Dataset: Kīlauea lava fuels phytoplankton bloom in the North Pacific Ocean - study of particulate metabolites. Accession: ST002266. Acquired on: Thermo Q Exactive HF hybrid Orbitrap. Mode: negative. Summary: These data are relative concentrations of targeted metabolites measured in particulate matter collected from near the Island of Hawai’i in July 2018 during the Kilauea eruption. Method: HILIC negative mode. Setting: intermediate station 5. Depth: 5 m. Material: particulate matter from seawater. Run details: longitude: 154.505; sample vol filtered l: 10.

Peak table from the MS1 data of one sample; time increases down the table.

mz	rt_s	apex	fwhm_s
61.0165	779	1.3e5	6
61.0105	780	1.2e5	19
264.9433	780	8.1e4	11
227.7018	781	1.0e5	29
114.9352	782	3.3e5	49
228.0701	782	7.9e4	26
210.9383	782	5.9e4	10
73.0283	785	2.5e5	11
102.0264	785	1.3e5	6
120.0371	785	1.1e5	8
112.9846	785	7.8e4	24
89.0233	785	7.5e4	84
60.9567	786	1.7e5	27
421.0761	786	1.0e5	8
147.0291	787	1.5e5	16
61.0169	787	1.4e5	5
207.9530	787	9.5e4	19
123.0477	788	6.2e4	8
61.0271	789	1.7e5	21
129.0547	789	5.6e4	7
213.0737	790	1.9e5	9
60.9762	790	8.2e4	17
98.0236	790	5.4e4	11
61.0268	791	1.5e5	16
224.9185	791	4.8e4	10
171.1383	792	8.1e4	54
323.0290	794	1.5e5	11
199.1699	794	7.4e4	41
212.8725	795	6.0e4	20
192.9719	796	1.8e5	113
133.0173	796	7.3e4	25
284.2681	796	4.9e4	7
179.0556	797	1.8e5	8
145.0134	797	1.6e5	7
103.9979	797	9.7e4	30
129.0911	797	8.5e4	75
84.0079	797	7.4e4	30
135.9817	797	7.2e4	23
115.0754	798	2.3e5	139
117.0397	798	1.7e5	38
101.0233	798	1.4e5	15
170.0090	798	1.2e5	5
91.0209	799	1.5e5	91
161.0449	799	7.3e4	8
61.0086	800	1.2e5	30
60.9748	800	8.8e4	29
110.9334	801	1.0e5	30
89.0232	801	6.2e4	9
208.9407	802	7.8e4	24
210.9381	802	6.9e4	20
87.0076	802	6.2e4	28
157.0150	803	3.2e5	100
158.0075	803	2.1e5	106
210.0592	803	1.9e5	22
91.0290	803	7.5e4	8
98.0236	803	6.4e4	18
214.0804	803	2.3e5	66
214.8325	803	1.1e5	30
348.8810	803	6.6e4	8
92.0494	804	1.6e5	86
227.7019	804	1.1e5	45
222.9299	804	8.1e4	28
130.9827	804	7.9e4	18
108.9364	805	2.2e5	36
61.0108	806	9.6e4	15
60.9571	808	1.3e5	11
185.0032	808	7.4e4	5
116.9334	809	1.9e5	42
61.0154	811	1.0e5	13
270.0662	811	7.0e4	6
96.9534	811	5.8e4	10
60.9567	812	1.6e5	29
118.9652	812	1.2e5	26
212.8344	813	7.2e4	23
176.8167	813	6.3e4	13
211.2816	813	6.3e4	15
61.0020	814	3.1e5	6
149.9618	814	1.0e5	106
212.8725	814	6.6e4	5
94.9631	815	1.1e5	33
264.9432	815	7.8e4	30
157.1226	815	2.2e5	185
115.0026	815	1.0e5	6
103.9884	815	9.9e4	71
206.9522	816	2.9e5	117
61.0359	816	1.5e5	29
133.0173	816	6.3e4	6
191.9752	817	1.7e5	55
138.0187	817	1.1e5	49
121.0285	818	2.5e5	14
60.9731	818	1.2e5	81
228.0700	819	1.0e5	66
154.9466	819	9.1e4	24
176.9562	819	8.3e4	80
117.0184	819	7.9e4	15
152.0345	819	5.0e4	11
107.0352	820	2.7e5	6
250.9227	820	7.9e4	5
256.2364	821	9.6e4	48
61.0093	821	8.7e4	37
63.9995	821	8.2e4	6
129.0547	822	5.4e4	14
103.9978	823	9.7e4	8
85.0283	824	5.9e4	12
121.0434	825	7.4e4	11
60.8694	826	2.8e5	5
134.8937	826	2.4e5	5
93.0334	826	2.2e5	135
115.0026	826	8.9e4	13
207.9531	826	7.1e4	20
170.9963	826	5.1e4	12
83.0239	827	3.0e5	4
109.0397	827	2.4e5	8
87.0076	827	6.7e4	36
112.9846	827	7.0e4	6
157.0114	827	6.7e4	10
164.9388	827	6.1e4	12
103.0026	828	2.0e5	6
101.0597	828	1.3e5	35
264.9431	828	8.4e4	35
171.1384	828	7.3e4	20
181.0136	828	6.1e4	6
60.9474	829	1.8e5	66
122.9510	829	6.4e4	6
283.6374	830	8.4e4	171
210.9382	830	5.2e4	7
60.8694	831	2.8e5	7
60.9797	831	9.1e4	6
222.9299	831	8.5e4	24
270.0662	831	6.8e4	31
148.1123	831	4.8e4	8
132.0557	832	1.9e5	14
284.2681	832	6.6e4	10
150.9586	833	1.1e5	60
117.0182	833	5.2e4	9
75.0076	834	1.5e5	33
208.9496	834	1.3e5	31
61.0022	835	2.3e5	14
135.9817	835	6.1e4	12
84.0079	836	7.6e4	34
130.9826	836	5.6e4	18
60.9757	837	1.1e5	13
127.8963	838	1.7e5	35
214.8324	838	7.6e4	15
140.9183	839	9.5e4	11
89.0232	839	7.1e4	46
61.0270	839	1.7e5	43
61.0071	839	9.2e4	10
60.9741	840	1.1e5	13
198.9675	840	1.0e5	8
350.8675	841	1.5e5	32
199.1699	841	6.6e4	21
164.9388	842	6.7e4	6
223.7978	842	6.2e4	10
87.0440	844	1.9e5	62
170.9962	844	7.0e4	12
103.0390	844	6.0e4	28
133.9842	845	3.4e5	39
60.8694	845	3.0e5	5
143.1069	845	1.8e5	18
154.9466	845	6.7e4	15
213.0736	846	2.5e5	10
103.9978	846	1.0e5	32
107.0352	847	2.6e5	14
311.8975	847	7.1e4	14
60.9667	848	9.6e4	19
60.9755	848	9.2e4	21
214.0821	850	2.1e5	8
60.9567	850	1.7e5	39
172.9762	850	6.1e4	16
86.0236	850	4.9e4	8
60.8694	851	3.1e5	8
104.9852	851	1.0e5	59
117.0183	851	5.0e4	17
109.0397	852	2.2e5	9
132.0557	852	1.9e5	9
174.9405	852	1.2e5	32
91.0289	852	8.2e4	13
112.9845	852	5.9e4	20
133.0173	853	8.9e4	34
61.0162	853	7.0e4	6
114.9352	853	3.0e5	19
207.9531	853	7.6e4	20
193.9730	853	5.9e4	10
223.7980	856	6.4e4	5
223.0457	857	2.2e5	6
176.9561	857	8.6e4	26
60.8694	858	2.9e5	6
256.2366	858	9.7e4	6
170.9961	858	7.3e4	5
339.9045	864	3.4e5	54
135.9439	881	3.0e5	5
78.9177	881	2.7e5	11
536.7614	886	2.5e5	7
316.8714	889	3.2e5	8
435.8018	889	3.1e5	18
158.0076	890	2.8e5	11
93.0333	890	2.7e5	15
308.0484	891	2.5e5	13
214.0801	891	2.4e5	43
